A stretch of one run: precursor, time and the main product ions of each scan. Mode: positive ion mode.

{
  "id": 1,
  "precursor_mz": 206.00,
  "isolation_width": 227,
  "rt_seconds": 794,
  "ions": [[55.0546, 26], [57.0703, 11], [67.0545, 11], [81.0774, 12], [83.0932, 13], [91.0596, 23], [95.0536, 13], [95.0900, 13], [98.9877, 11], [100.1156, 100]]
}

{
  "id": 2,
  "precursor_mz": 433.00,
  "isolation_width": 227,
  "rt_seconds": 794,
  "ions": [[55.0546, 100], [73.0469, 20], [83.0932, 27], [91.0627, 16], [98.9877, 36], [100.1156, 86], [111.0442, 16], [182.1543, 17], [210.1491, 25], [355.0704, 14]]
}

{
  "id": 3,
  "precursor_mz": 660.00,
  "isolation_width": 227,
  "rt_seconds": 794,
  "ions": [[55.0546, 11], [83.0932, 15], [100.1156, 100], [101.1179, 7], [111.0442, 12], [128.0708, 12], [139.0868, 8], [182.1542, 49], [209.1651, 20], [210.1491, 33]]
}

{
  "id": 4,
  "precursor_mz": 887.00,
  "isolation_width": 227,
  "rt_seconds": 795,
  "ions": [[87.0502, 20], [96.9253, 24], [112.8960, 31], [128.9538, 63], [155.0706, 70], [164.9210, 27], [210.1494, 20], [792.3663, 100], [793.3698, 40], [797.3212, 17]]
}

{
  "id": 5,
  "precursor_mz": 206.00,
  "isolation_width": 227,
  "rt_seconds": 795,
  "ions": [[55.0546, 24], [67.0545, 10], [81.0774, 10], [83.0932, 12], [91.0596, 21], [95.0536, 12], [95.0900, 12], [98.9877, 12], [100.1156, 100], [105.0713, 10]]
}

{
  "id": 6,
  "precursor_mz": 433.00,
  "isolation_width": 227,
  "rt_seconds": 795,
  "ions": [[55.0546, 100], [73.0469, 23], [83.0932, 29], [91.0627, 16], [98.9877, 34], [100.1156, 91], [111.0443, 14], [182.1543, 18], [210.1492, 24], [355.0705, 17]]
}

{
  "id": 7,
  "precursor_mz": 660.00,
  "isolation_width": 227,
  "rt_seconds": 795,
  "ions": [[55.0546, 11], [83.0932, 14], [100.1156, 100], [101.1179, 6], [111.0442, 12], [128.0708, 13], [139.0868, 7], [182.1542, 48], [209.1651, 21], [210.1491, 33]]
}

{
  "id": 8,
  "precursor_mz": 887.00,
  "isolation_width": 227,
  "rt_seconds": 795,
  "ions": [[80.9554, 27], [87.0502, 25], [96.9253, 39], [112.8960, 50], [128.9538, 100], [155.0706, 99], [164.9210, 44], [210.1494, 30], [792.3663, 89], [793.3692, 33]]
}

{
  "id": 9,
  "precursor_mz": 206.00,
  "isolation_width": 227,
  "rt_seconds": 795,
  "ions": [[55.0546, 23], [67.0544, 11], [79.0591, 10], [81.0773, 10], [83.0931, 12], [91.0595, 19], [95.0536, 12], [95.0900, 10], [98.9877, 12], [100.1156, 100]]
}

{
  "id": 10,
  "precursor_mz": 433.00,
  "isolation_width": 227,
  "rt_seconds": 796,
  "ions": [[55.0546, 100], [73.0469, 30], [83.0931, 29], [91.0627, 19], [98.9877, 36], [100.1156, 87], [111.0442, 16], [182.1542, 18], [210.1491, 24], [355.0701, 18]]
}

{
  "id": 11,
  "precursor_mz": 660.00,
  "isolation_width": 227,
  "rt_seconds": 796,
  "ions": [[55.0546, 11], [83.0931, 15], [100.1156, 100], [111.0442, 12], [128.0707, 12], [139.0868, 8], [140.0708, 6], [182.1542, 49], [209.1651, 21], [210.1491, 33]]
}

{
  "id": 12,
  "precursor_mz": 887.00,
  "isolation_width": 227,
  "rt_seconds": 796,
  "ions": [[80.9554, 28], [96.9253, 37], [112.8959, 46], [128.9537, 100], [144.9278, 25], [155.0705, 77], [164.9209, 43], [210.1493, 34], [792.3660, 58], [793.3693, 25]]
}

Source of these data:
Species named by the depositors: Air samples (PM2.5)
MS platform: Q Exactive HF-X
Preparation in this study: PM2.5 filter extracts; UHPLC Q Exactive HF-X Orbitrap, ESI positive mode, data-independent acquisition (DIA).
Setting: ambient air, Maldives
Method: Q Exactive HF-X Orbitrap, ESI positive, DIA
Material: PM2.5 air sample
Dataset: MCOH LC-Orbitrap HRMS ESI+ POC Dataset
Accession: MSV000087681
